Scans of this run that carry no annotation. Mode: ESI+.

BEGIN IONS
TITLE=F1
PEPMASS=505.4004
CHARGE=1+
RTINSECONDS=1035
496.877 999
487.379 696
497.507 661
445.201 514
488.284 476
447.152 230
469.320 199
461.098 136
405.283 125
457.287 115
END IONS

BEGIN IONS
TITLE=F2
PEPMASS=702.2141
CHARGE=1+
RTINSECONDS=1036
685.537 999
684.540 613
184.016 557
503.280 237
667.029 211
595.101 205
683.648 164
617.088 152
642.127 143
643.199 102
END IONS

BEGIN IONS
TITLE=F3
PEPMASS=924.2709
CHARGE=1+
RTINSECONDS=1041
355.071 999
341.018 545
359.030 341
285.010 319
281.052 303
299.062 182
266.999 178
149.045 174
429.089 136
225.043 108
END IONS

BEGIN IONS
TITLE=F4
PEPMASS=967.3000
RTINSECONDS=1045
740.476 999
825.550 618
824.536 497
949.453 489
882.548 360
881.560 318
830.453 234
698.103 201
879.601 198
695.332 188
END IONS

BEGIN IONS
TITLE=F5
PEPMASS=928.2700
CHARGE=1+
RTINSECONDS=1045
893.281 999
431.106 216
892.167 153
357.145 113
430.153 107
432.154 97
373.085 73
429.089 72
447.199 67
355.085 64
END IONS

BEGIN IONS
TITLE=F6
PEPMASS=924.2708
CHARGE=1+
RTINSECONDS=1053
355.070 999
341.018 402
281.052 359
285.010 305
359.027 279
267.000 159
149.045 139
299.062 134
223.063 115
225.045 92
END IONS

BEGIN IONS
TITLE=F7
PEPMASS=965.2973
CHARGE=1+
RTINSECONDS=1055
947.786 999
880.662 513
946.769 394
905.545 364
927.704 309
829.083 262
814.938 240
875.070 227
904.625 216
715.584 208
END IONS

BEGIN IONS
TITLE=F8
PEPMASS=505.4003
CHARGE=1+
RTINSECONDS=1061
497.052 999
487.424 645
488.345 448
445.108 295
447.168 138
469.413 106
421.017 93
431.283 75
357.290 70
449.188 70
END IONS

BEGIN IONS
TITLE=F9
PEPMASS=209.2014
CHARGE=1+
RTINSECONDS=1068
191.064 999
149.051 606
182.204 564
167.048 393
139.176 349
152.129 326
153.188 109
166.182 103
163.167 102
151.053 101
END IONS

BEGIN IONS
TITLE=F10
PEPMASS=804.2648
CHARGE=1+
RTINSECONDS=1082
444.219 999
745.445 681
502.500 677
682.451 633
520.510 609
744.487 606
523.474 595
478.330 582
285.017 475
450.298 432
END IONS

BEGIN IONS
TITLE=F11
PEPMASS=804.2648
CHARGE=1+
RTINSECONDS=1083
741.114 999
745.519 865
744.576 684
503.087 488
429.084 272
450.304 184
576.329 166
478.345 161
786.547 156
445.036 141
END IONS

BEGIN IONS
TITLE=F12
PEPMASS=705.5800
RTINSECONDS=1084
184.074 999
185.077 260
186.078 105
END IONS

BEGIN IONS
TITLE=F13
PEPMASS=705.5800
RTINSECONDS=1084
184.037 999
185.037 293
687.635 147
186.091 105
END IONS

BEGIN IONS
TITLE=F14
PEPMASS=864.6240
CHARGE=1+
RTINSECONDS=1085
806.566 999
846.577 298
847.623 159
779.599 136
808.221 130
804.496 107
582.236 102
550.305 99
828.604 99
728.562 95
END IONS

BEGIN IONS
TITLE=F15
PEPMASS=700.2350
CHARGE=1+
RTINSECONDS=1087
355.070 999
341.019 300
281.052 287
285.010 231
223.064 206
299.062 203
359.029 175
267.000 137
429.089 74
225.043 72
END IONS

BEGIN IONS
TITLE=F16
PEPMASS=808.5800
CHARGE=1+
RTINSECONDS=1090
184.023 999
726.584 221
185.018 220
808.581 123
186.108 78
790.681 55
END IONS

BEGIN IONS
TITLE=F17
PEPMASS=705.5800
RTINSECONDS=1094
184.074 999
185.077 283
186.078 121
END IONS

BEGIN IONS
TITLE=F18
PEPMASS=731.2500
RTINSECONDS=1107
682.172 999
184.055 516
681.277 123
185.039 92
237.024 83
712.566 66
238.076 47
END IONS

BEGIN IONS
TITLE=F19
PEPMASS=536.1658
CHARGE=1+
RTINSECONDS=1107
281.052 999
299.062 618
149.045 473
415.038 420
344.977 179
341.019 152
147.066 147
221.085 142
326.966 142
223.064 96
END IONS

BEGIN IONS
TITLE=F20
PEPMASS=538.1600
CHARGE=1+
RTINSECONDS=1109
283.049 999
281.052 943
417.035 865
149.045 780
301.060 672
299.062 564
282.052 417
300.063 275
147.066 260
343.016 236
END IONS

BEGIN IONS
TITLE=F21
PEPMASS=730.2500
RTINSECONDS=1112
681.144 999
184.064 267
237.020 104
END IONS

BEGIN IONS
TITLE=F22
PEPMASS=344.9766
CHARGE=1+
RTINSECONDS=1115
327.244 999
328.262 483
209.112 161
227.254 149
287.211 136
271.209 127
261.113 118
247.235 105
289.226 105
235.271 96
END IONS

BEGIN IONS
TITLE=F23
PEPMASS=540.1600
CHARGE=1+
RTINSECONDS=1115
283.049 999
419.033 664
301.060 624
149.045 581
151.042 400
285.047 359
284.049 300
281.052 283
303.057 276
282.052 268
END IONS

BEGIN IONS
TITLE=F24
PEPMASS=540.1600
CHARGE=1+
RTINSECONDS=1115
523.109 999
507.063 365
283.057 108
522.274 61
285.013 47
END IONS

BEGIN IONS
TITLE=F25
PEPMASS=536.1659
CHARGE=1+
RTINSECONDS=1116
281.052 999
299.062 641
415.037 475
149.045 457
341.018 164
147.066 158
344.977 151
221.085 138
326.966 125
223.064 106
END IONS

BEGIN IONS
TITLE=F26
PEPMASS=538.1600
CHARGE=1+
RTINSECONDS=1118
283.049 999
417.036 863
281.052 848
149.045 765
301.060 631
299.062 525
282.052 400
300.063 243
147.066 217
343.016 216
END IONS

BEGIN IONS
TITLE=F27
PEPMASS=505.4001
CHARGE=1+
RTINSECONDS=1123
505.406 999
497.019 639
487.469 397
283.097 300
281.106 259
488.401 232
417.105 215
282.030 124
445.134 92
221.246 88
END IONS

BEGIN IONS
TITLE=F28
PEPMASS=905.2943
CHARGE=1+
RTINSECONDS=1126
887.597 999
780.690 332
781.511 313
888.651 313
755.797 250
846.669 221
845.672 204
820.616 189
782.670 170
862.854 154
END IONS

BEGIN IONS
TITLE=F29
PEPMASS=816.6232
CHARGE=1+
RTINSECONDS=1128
758.632 999
799.629 121
502.381 105
780.693 52
781.623 50
757.540 48
798.686 46
END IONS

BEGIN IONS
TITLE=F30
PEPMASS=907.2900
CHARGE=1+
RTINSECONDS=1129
846.620 999
504.388 699
847.468 538
796.500 481
780.607 364
781.683 320
889.643 290
888.568 243
624.360 233
561.379 196
END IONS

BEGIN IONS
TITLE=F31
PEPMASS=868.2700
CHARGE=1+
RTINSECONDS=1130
819.052 999
782.651 370
357.087 207
783.605 201
833.293 180
356.158 123
355.103 94
505.122 87
780.661 78
358.083 78
END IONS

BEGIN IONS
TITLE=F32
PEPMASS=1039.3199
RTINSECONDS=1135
1022.100 999
781.737 859
806.760 825
978.562 771
995.128 737
980.637 721
954.613 691
1020.679 581
1001.282 571
951.701 560
END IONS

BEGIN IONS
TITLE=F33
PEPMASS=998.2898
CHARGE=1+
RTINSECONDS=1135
355.070 999
341.018 516
359.029 368
285.010 368
281.052 359
299.062 253
267.000 227
149.045 176
225.043 136
429.089 109
END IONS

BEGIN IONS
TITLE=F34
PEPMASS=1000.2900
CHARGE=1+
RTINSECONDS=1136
355.070 999
341.018 496
285.010 483
357.069 434
356.070 426
281.051 408
359.030 352
149.045 248
342.019 239
267.000 229
END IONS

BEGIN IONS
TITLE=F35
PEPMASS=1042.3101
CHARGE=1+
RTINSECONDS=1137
982.738 999
1027.030 737
806.467 637
1024.884 600
939.572 516
754.509 489
784.636 449
838.350 447
959.737 424
371.027 387
END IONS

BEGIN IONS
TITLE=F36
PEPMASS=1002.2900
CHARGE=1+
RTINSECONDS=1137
355.071 999
357.067 989
356.071 673
343.014 530
341.019 498
285.010 450
287.008 383
267.000 382
281.052 365
299.061 340
END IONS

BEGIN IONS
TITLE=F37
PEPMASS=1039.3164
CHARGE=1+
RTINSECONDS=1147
1021.720 999
953.597 633
1008.473 568
896.463 399
980.755 368
938.692 333
995.526 332
807.469 322
954.442 291
981.499 274
END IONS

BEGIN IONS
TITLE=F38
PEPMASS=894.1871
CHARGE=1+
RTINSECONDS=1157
859.044 999
877.066 791
845.040 276
808.581 182
861.109 140
875.962 81
757.106 50
787.023 48
837.429 48
END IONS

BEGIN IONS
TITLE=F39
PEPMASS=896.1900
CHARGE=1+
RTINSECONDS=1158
879.042 999
861.133 843
847.112 276
863.134 129
789.132 95
860.157 69
758.974 60
877.439 59
861.820 48
END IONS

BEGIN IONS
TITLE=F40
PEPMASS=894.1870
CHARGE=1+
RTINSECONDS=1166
877.054 999
787.057 350
808.652 177
838.459 170
837.463 158
771.173 85
875.864 80
845.098 69
809.645 52
859.094 51
END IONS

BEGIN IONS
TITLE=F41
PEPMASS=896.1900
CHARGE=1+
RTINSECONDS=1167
879.152 999
789.067 253
877.877 190
773.026 92
788.340 83
861.153 58
847.096 53
810.682 42
END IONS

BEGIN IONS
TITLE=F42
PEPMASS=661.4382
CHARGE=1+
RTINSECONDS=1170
549.314 999
605.377 984
661.439 373
493.252 344
END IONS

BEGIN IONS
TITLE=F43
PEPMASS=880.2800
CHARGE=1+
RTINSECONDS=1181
817.011 999
794.565 175
357.089 165
355.074 151
795.575 134
356.002 121
579.034 100
505.119 55
447.136 53
445.097 49
END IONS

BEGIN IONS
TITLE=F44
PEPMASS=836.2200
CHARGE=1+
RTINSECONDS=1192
819.242 999
776.573 529
818.467 434
184.059 432
803.158 242
777.575 241
775.633 125
729.003 119
801.317 117
787.228 105
END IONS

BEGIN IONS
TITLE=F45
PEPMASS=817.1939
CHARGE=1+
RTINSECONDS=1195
757.634 999
758.576 458
END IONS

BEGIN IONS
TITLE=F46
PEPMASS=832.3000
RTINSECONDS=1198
649.517 999
773.510 411
146.982 389
627.536 224
478.330 183
772.517 139
576.297 114
551.505 108
END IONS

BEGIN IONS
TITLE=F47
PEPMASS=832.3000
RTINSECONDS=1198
773.573 999
772.766 217
649.573 140
478.347 96
576.335 75
741.218 59
503.088 47
END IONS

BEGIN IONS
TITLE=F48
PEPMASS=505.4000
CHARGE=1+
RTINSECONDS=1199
497.056 999
487.443 454
407.303 324
488.363 266
447.338 238
283.065 201
417.175 153
469.490 129
445.211 100
470.283 91
END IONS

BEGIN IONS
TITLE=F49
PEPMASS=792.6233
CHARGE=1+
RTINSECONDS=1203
734.628 999
774.639 932
478.415 273
663.932 257
184.108 243
733.650 159
612.700 108
651.420 70
479.434 54
664.543 42
END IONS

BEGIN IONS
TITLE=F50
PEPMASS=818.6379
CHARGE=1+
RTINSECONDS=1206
760.675 999
758.641 296
759.674 216
478.463 214
479.375 150
184.188 128
504.442 109
801.744 107
676.335 101
562.354 92
END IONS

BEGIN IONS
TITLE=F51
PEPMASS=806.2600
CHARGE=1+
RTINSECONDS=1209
237.080 999
238.080 285
239.076 273
311.099 56
END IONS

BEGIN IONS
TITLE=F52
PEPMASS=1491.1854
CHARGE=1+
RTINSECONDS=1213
943.625 999
760.566 662
731.572 503
944.598 354
761.537 246
732.562 160
774.610 82
END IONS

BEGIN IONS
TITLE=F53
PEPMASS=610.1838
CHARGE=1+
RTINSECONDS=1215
355.071 999
221.085 379
285.011 292
281.052 254
400.986 196
149.045 181
267.000 160
299.062 154
415.038 103
239.096 97
END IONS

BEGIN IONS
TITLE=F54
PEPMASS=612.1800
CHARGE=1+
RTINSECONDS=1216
357.069 999
355.071 599
356.071 387
221.085 348
149.045 208
281.052 187
402.983 181
285.010 180
287.008 155
223.081 146
END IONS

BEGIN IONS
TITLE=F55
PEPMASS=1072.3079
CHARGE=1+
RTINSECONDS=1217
503.023 999
1037.697 847
1038.378 532
355.005 462
1036.451 340
429.973 249
356.045 226
341.107 214
445.033 188
416.108 184
END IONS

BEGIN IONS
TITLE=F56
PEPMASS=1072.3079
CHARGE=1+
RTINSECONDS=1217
1037.351 999
503.263 400
355.153 298
371.285 172
429.254 151
445.229 135
281.137 94
765.112 87
1053.668 81
285.076 67
END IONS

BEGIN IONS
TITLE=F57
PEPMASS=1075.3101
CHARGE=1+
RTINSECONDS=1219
1040.206 999
498.442 336
1057.392 173
503.251 145
504.240 94
652.363 77
499.267 58
1026.335 58
343.969 58
1027.857 55
END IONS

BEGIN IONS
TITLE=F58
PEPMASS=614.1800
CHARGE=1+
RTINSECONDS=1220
357.068 999
359.066 632
358.069 464
223.081 257
356.071 249
287.008 244
221.085 212
283.049 207
355.071 197
149.045 178
END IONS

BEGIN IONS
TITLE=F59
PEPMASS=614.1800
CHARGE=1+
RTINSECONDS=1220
357.038 999
358.999 682
358.042 450
356.071 288
355.056 207
581.093 130
597.277 81
282.975 53
375.141 52
373.118 49
END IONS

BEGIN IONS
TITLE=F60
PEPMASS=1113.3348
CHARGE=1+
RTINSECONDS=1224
856.498 999
1055.760 964
1045.250 872
809.687 682
825.492 599
901.004 487
1019.201 481
929.860 478
1074.958 467
857.538 439
END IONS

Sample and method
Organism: Homo sapiens
MS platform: LTQ Velos ETD
Study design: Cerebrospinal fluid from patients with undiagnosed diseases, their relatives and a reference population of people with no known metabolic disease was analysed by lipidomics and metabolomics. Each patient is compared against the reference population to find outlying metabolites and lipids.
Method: LC-MS/MS lipidomics, positive mode
Material: cerebrospinal fluid
Clinical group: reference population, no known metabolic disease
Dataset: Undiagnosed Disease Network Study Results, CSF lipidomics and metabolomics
